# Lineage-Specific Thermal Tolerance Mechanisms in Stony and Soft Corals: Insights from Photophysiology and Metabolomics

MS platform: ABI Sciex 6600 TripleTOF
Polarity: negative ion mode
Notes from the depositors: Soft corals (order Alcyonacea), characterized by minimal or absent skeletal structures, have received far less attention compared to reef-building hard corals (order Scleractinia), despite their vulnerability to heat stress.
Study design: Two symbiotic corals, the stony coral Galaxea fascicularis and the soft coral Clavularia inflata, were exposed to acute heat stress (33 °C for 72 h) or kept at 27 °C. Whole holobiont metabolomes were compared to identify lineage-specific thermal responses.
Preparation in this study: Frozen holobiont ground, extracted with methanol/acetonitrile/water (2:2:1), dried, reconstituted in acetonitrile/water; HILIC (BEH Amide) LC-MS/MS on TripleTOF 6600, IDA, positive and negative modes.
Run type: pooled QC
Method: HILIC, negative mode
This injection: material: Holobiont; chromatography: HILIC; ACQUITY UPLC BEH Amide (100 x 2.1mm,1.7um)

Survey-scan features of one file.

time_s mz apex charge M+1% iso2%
1 99.925 1.7e4 - - -
6 76.970 4.2e4 - - -
6 143.107 6.7e3 - - -
9 125.928 4.6e3 - - -
13 485.140 2.6e3 - - -
13 289.087 9.6e3 1 15 -
18 409.106 1.0e4 - - -
18 305.818 2.7e3 - - -
19 339.927 2.3e3 - - -
21 654.956 1.4e4 - - -
21 407.931 1.3e4 - - -
21 438.959 1.2e4 - - -
21 213.055 1.1e4 - - -
21 414.393 9.6e3 - - -
21 382.944 7.3e3 - - -
21 413.394 6.3e3 - - -
21 319.015 4.2e3 - - -
21 414.889 4.2e4 - - -
21 282.068 4.1e4 - - -
21 412.891 3.2e4 - - -
21 374.970 2.9e4 - - -
21 436.961 2.9e4 - - -
21 283.067 2.8e4 - - -
21 384.940 2.7e4 - - -
21 373.971 2.7e4 2 23 -
21 415.888 2.5e4 - - -
21 383.941 2.3e4 - - -
21 391.949 2.3e4 - - -
21 367.960 2.1e4 - - -
21 385.938 2.0e4 - - -
21 366.962 1.9e4 - - -
21 390.950 1.9e4 - - -
21 435.963 1.8e4 - - -
21 408.931 1.8e4 - - -
21 375.968 1.7e4 - - -
21 392.949 1.6e4 - - -
21 419.980 1.6e4 - - -
21 409.929 1.6e4 - - -
21 418.980 1.3e4 - - -
21 339.085 1.2e4 - - -
21 402.001 1.1e4 - - -
21 652.956 1.1e4 - - -
21 416.886 9.8e3 - - -
21 276.139 9.7e3 - - -
21 420.978 9.2e3 - - -
21 372.972 8.9e3 - - -
21 410.927 8.4e3 - - -
21 393.947 7.4e3 - - -
21 437.462 7.4e3 - - -
21 321.001 7.2e3 - - -
21 278.095 6.7e3 - - -
21 404.000 6.3e3 - - -
21 656.953 5.7e3 - - -
21 434.962 5.4e3 - - -
21 650.962 4.6e3 - - -
22 344.051 1.8e4 - - -
22 343.053 1.5e4 - - -
22 639.190 1.4e4 - - -
22 747.221 1.4e4 - - -
23 406.123 3.4e4 - - -
23 752.239 3.2e4 - - -
23 369.075 3.0e4 - - -
23 379.112 2.9e4 - - -
23 708.212 2.6e4 - - -
23 279.060 2.6e4 - - -
23 748.241 2.6e4 1 38 -
23 234.331 2.4e4 - - -
23 255.044 2.4e4 - - -
23 452.117 2.4e4 - - -
23 389.099 2.3e4 - - -
23 163.050 2.3e4 - - -
23 263.066 2.0e4 - - -
23 569.148 2.0e4 - - -
23 736.242 2.0e4 - - -
23 200.056 1.9e4 - - -
23 343.101 1.8e4 - - -
23 306.060 1.8e4 - - -
23 199.017 1.8e4 - - -
23 388.116 1.8e4 - - -
23 531.171 1.7e4 - - -
23 741.220 1.4e4 - - -
23 154.992 1.4e4 - - -
23 833.257 1.3e4 - - -
23 427.124 1.3e4 - - -
23 655.219 1.3e4 - - -
23 504.159 1.2e4 - - -
23 461.118 1.1e4 - - -
23 260.067 1.1e4 - - -
23 365.096 9.3e3 - - -
23 563.051 9.0e3 - - -
23 401.106 8.0e3 - - -
23 329.086 7.9e3 - - -
23 442.124 7.8e3 - - -
23 274.036 5.8e3 - - -
23 429.137 5.7e3 - - -
23 561.055 4.8e3 - - -
23 561.411 4.3e4 - - -
23 363.117 4.3e4 - - -
23 308.089 4.2e4 - - -
23 359.087 4.2e4 - - -
